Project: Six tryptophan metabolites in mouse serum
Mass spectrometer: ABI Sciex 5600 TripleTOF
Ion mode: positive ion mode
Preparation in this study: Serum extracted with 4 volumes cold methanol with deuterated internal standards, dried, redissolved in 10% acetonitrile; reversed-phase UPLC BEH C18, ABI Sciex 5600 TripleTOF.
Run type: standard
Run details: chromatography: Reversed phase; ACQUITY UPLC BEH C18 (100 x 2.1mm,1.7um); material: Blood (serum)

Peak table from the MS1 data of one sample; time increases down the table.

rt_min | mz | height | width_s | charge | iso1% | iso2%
16.06 | 839.5649 | 2.5e3 | 18 | - | - | -
16.06 | 770.5599 | 1.8e3 | 34 | - | - | -
16.06 | 828.5510 | 1.6e3 | 36 | - | - | -
16.06 | 813.5543 | 1.5e3 | 39 | 2 | 105 | -
16.06 | 504.3415 | 1.3e3 | 16 | - | - | -
16.06 | 803.5543 | 1.1e3 | 31 | - | - | -
16.10 | 737.5814 | 1.8e3 | 36 | - | - | -
16.10 | 822.6464 | 1.8e3 | 18 | - | - | -
16.10 | 817.5592 | 1.6e3 | 18 | - | - | -
16.10 | 627.5346 | 1.5e3 | 52 | - | - | -
16.10 | 718.5705 | 1.3e3 | 21 | - | - | -
16.15 | 424.7756 | 2.2e3 | 21 | - | - | -
16.15 | 791.6090 | 2.0e3 | 13 | - | - | -
16.15 | 794.5949 | 1.9e3 | 26 | - | - | -
16.15 | 850.5462 | 1.8e3 | 18 | - | - | -
16.15 | 805.5674 | 1.5e3 | 34 | - | - | -
16.15 | 848.6097 | 1.4e3 | 31 | - | - | -
16.15 | 759.6057 | 1.4e3 | 28 | - | - | -
16.15 | 814.6716 | 1.4e3 | 18 | - | - | -
16.15 | 409.2570 | 1.2e3 | 23 | - | - | -
16.19 | 849.6180 | 1.3e3 | 16 | - | - | -
16.19 | 420.2625 | 1.1e3 | 31 | - | - | -
16.23 | 819.5921 | 3.3e3 | 16 | - | - | -
16.23 | 816.5578 | 2.6e3 | 16 | 2 | 50 | -
16.23 | 433.7610 | 2.3e3 | 36 | - | - | -
16.23 | 755.5749 | 2.3e3 | 13 | - | - | -
16.23 | 745.5538 | 2.3e3 | 16 | - | - | -
16.23 | 773.5876 | 2.2e3 | 21 | - | - | -
16.23 | 807.5733 | 2.1e3 | 26 | - | - | -
16.23 | 759.5653 | 2.1e3 | 18 | - | - | -
16.23 | 800.6708 | 1.8e3 | 39 | - | - | -
16.27 | 720.5922 | 2.9e3 | 34 | 1 | 56 | -
16.27 | 908.5172 | 2.2e3 | 23 | - | - | -
16.27 | 339.1843 | 2.0e3 | 39 | 1 | 20 | -
16.27 | 793.0657 | 1.8e3 | 34 | - | - | -
16.27 | 821.0871 | 1.2e3 | 18 | 1 | 70 | -
16.32 | 768.5647 | 6.9e3 | 67 | - | - | -
16.32 | 397.3322 | 2.0e3 | 150 | - | - | -
16.32 | 801.6188 | 1.7e3 | 16 | - | - | -
16.32 | 882.4943 | 1.7e3 | 16 | - | - | -
